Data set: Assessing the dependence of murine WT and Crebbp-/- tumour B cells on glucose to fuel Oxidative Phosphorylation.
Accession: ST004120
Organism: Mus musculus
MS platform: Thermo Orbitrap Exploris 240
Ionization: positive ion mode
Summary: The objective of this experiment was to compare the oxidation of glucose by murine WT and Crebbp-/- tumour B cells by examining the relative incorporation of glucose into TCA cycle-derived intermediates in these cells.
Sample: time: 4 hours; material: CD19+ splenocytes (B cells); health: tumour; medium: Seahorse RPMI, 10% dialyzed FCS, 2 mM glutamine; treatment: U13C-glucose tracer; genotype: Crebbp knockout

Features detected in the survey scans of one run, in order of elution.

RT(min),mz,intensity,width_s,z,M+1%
1.85,340.123,7.6e4,14,-,-
1.85,467.147,7.4e4,23,-,-
1.85,771.565,6.8e4,5,-,-
1.86,192.138,9.8e5,26,-,-
1.86,371.316,2.6e5,52,-,-
1.86,198.052,1.2e5,22,-,-
1.86,271.165,7.2e4,27,-,-
1.86,136.062,6.6e4,20,-,-
1.86,329.280,6.0e4,6,-,-
1.86,240.142,5.8e4,13,-,-
1.89,218.139,3.3e5,15,1,20
1.89,838.561,1.1e5,28,1,53
1.89,212.114,7.2e4,6,-,-
1.91,497.343,6.1e5,5,1,19
1.91,212.089,4.7e5,12,-,-
1.91,343.296,2.3e5,5,-,-
1.91,522.356,2.0e5,4,-,-
1.91,300.202,1.7e5,5,-,-
1.91,812.545,1.1e5,32,-,-
1.91,546.354,1.1e5,6,-,-
1.91,392.288,7.9e4,43,-,-
1.91,401.346,7.8e4,8,-,-
1.91,789.548,7.3e4,47,-,-
1.91,526.378,6.9e4,6,-,-
1.91,482.361,6.6e4,9,-,-
1.91,437.194,6.2e4,7,-,-
1.93,340.357,9.0e4,21,-,-
1.93,271.227,5.8e4,38,-,-
1.93,149.023,5.7e4,38,-,-
1.93,876.560,5.2e4,13,-,-
1.94,181.026,2.8e5,21,-,-
1.96,812.653,2.6e5,29,-,-
1.96,96.045,1.5e5,35,-,-
1.96,788.544,1.4e5,45,-,-
1.96,614.368,5.4e4,8,-,-
1.97,372.319,5.9e4,45,-,-
1.99,396.216,1.1e5,14,-,-
1.99,134.081,6.5e4,30,-,-
1.99,509.185,6.5e4,12,-,-
2.00,762.528,6.6e4,44,-,-
2.00,814.663,5.5e4,26,-,-
2.02,298.097,3.6e5,14,1,13
2.02,303.114,1.2e5,15,-,-
2.02,304.117,5.4e4,7,-,-
2.03,212.089,3.5e5,7,-,-
2.05,212.099,7.8e5,4,-,-
2.06,170.092,6.4e4,17,-,-
2.06,199.169,6.0e4,45,-,-
2.09,332.331,3.1e5,20,1,31
2.11,85.076,6.3e5,4,-,-
2.11,103.087,4.7e5,4,-,-
2.11,74.060,4.5e5,4,-,-
2.11,98.071,3.6e5,5,-,-
2.13,251.091,6.9e4,30,-,-
2.19,304.300,2.5e5,18,1,25
2.19,212.089,2.5e5,11,-,-
2.23,406.203,5.8e4,32,-,-
2.30,486.281,1.3e5,39,-,-
2.34,277.199,5.5e4,26,-,-
2.34,183.138,5.2e4,19,-,-
2.37,182.085,6.8e4,29,-,-
2.37,223.169,6.2e4,37,-,-
2.37,255.232,6.2e4,48,-,-
2.37,253.216,5.1e4,40,-,-
2.39,276.196,2.7e5,45,-,-
2.40,151.123,1.6e5,14,-,-
2.40,227.200,6.8e4,46,-,-
2.40,243.159,5.9e4,26,-,-
2.40,267.195,5.9e4,41,-,-
2.42,257.150,5.3e5,52,-,-
2.42,241.180,1.3e5,42,-,-
2.42,353.207,1.2e5,26,-,-
2.42,360.181,9.1e4,43,-,-
2.42,425.362,8.8e4,80,-,-
2.42,492.187,6.1e4,30,-,-
2.42,239.201,5.5e4,39,-,-
2.44,98.071,1.1e6,3,-,-
2.44,74.060,7.0e5,3,-,-
2.44,289.139,7.4e4,24,-,-
2.44,295.227,5.5e4,32,-,-
2.45,103.087,9.8e5,3,-,-
2.45,101.071,8.0e5,4,-,-
2.45,86.097,3.8e5,14,-,-
2.45,99.055,2.2e5,9,-,-
2.45,104.107,1.6e5,25,-,-
2.45,332.149,1.4e5,67,-,-
2.45,241.216,8.0e4,48,-,-
2.45,229.143,6.8e4,28,-,-
2.45,237.185,5.7e4,39,-,-
2.45,102.091,5.1e4,39,-,-
2.47,365.207,4.4e5,59,1,22
2.47,137.107,4.3e5,19,1,10
2.47,100.112,2.4e5,107,-,-
2.47,343.154,1.4e5,58,-,-
2.47,685.204,1.1e5,52,-,-
2.47,406.222,6.9e4,22,-,-
2.47,161.102,6.2e4,9,-,-
2.47,402.250,5.7e4,26,-,-
2.48,300.290,5.3e5,15,1,25
2.48,282.279,1.2e5,20,-,-
2.48,315.123,1.0e5,84,-,-
2.48,269.247,7.9e4,233,-,-
2.48,298.274,6.4e4,14,-,-
2.48,272.222,6.3e4,31,-,-
2.48,725.557,5.5e4,14,-,-
2.50,288.144,1.9e5,18,-,-
2.50,232.112,1.2e5,32,-,-
2.50,380.337,8.1e4,30,-,-
2.50,408.368,7.9e4,30,-,-
2.50,405.223,6.7e4,21,-,-
2.51,195.123,3.4e5,12,-,-
2.51,384.221,2.5e5,34,-,-
2.51,137.115,1.9e5,18,-,-
2.51,269.211,1.3e5,58,-,-
2.51,701.560,1.2e5,14,-,-
2.51,785.654,1.2e5,18,-,-
2.51,215.128,1.0e5,17,-,-
2.51,783.637,6.6e4,16,-,-
2.53,124.087,9.3e5,4,-,-
2.53,350.327,1.4e5,24,-,-
2.53,686.201,8.5e4,20,-,-
2.53,251.185,7.6e4,22,-,-
2.53,258.153,7.2e4,30,-,-
2.53,570.458,6.3e4,24,-,-
2.53,364.342,5.9e4,22,-,-
2.53,361.176,5.3e4,17,-,-
2.53,791.542,5.1e4,18,-,-
2.54,178.159,4.3e5,24,-,-
2.54,388.197,1.9e5,11,-,-
2.54,162.104,1.1e5,8,-,-
2.54,144.982,1.0e5,54,-,-
2.54,211.169,8.0e4,91,-,-
2.54,420.332,5.9e4,43,-,-
2.56,813.685,1.1e6,18,1,52
2.56,313.176,8.1e5,13,-,-
2.56,536.166,6.3e5,18,1,45
2.56,249.206,5.5e5,26,-,-
2.56,130.086,5.0e5,6,-,-
2.56,193.134,3.5e5,14,-,-
2.56,610.184,3.0e5,208,-,-
2.56,812.674,2.7e5,20,-,-
2.56,336.181,2.3e5,21,-,-
2.56,174.128,2.0e5,18,-,-
2.56,251.103,1.5e5,27,-,-
2.56,151.087,1.5e5,19,-,-
2.56,227.164,1.4e5,30,-,-
2.56,146.084,1.4e5,8,-,-
2.56,90.055,1.3e5,6,-,-
2.56,78.175,1.1e5,13,-,-
2.56,226.159,1.1e5,29,-,-
2.56,297.242,1.1e5,44,-,-
2.56,675.544,9.9e4,10,-,-
2.56,318.170,9.6e4,17,-,-
2.56,331.202,9.2e4,38,-,-
2.56,229.199,9.0e4,27,-,-
2.56,243.149,8.4e4,36,-,-
2.56,189.139,8.2e4,19,-,-
2.56,300.202,8.1e4,17,-,-
2.56,702.563,7.2e4,12,-,-
2.56,238.092,7.2e4,18,-,-
2.56,468.390,7.1e4,30,-,-
2.56,731.607,6.9e4,11,-,-
2.56,786.655,6.8e4,17,-,-
2.56,239.164,5.5e4,32,-,-
2.56,726.544,5.5e4,6,-,-
2.56,558.161,5.3e4,14,-,-
2.56,755.579,5.2e4,18,-,-
2.56,90.410,5.1e4,8,-,-
2.57,123.092,6.1e5,10,1,9
2.57,332.186,1.9e5,39,-,-
2.57,428.373,1.8e5,5,-,-
2.57,272.258,1.5e5,10,-,-
2.57,438.379,1.4e5,30,-,-
2.57,370.186,1.4e5,13,-,-
2.57,111.055,1.4e5,13,-,-
2.57,265.118,1.4e5,24,-,-
2.57,170.096,1.3e5,13,-,-
2.57,482.405,1.0e5,27,-,-
2.57,212.143,1.0e5,23,-,-
2.57,421.234,1.0e5,22,-,-
2.57,283.227,9.0e4,47,-,-
2.57,230.118,8.4e4,25,-,-
2.57,758.222,8.3e4,28,-,-
2.57,225.148,7.0e4,40,-,-
2.57,149.060,6.2e4,46,-,-
2.59,97.076,6.5e5,8,-,-
2.59,126.103,5.0e5,7,-,-
2.59,546.354,4.5e5,5,1,33
2.59,735.459,4.4e5,5,1,40
2.59,221.170,4.2e5,6,2,29
2.59,83.060,3.7e5,16,-,-
2.59,426.358,3.3e5,5,-,-
2.59,99.055,3.2e5,5,-,-
2.59,611.185,2.0e5,27,1,56
2.59,394.353,1.5e5,26,-,-
2.59,526.293,1.3e5,4,-,-
2.59,550.387,1.2e5,4,-,-
2.59,213.149,1.2e5,37,-,-
2.59,255.196,1.2e5,45,-,-
2.59,181.134,1.2e5,15,-,-
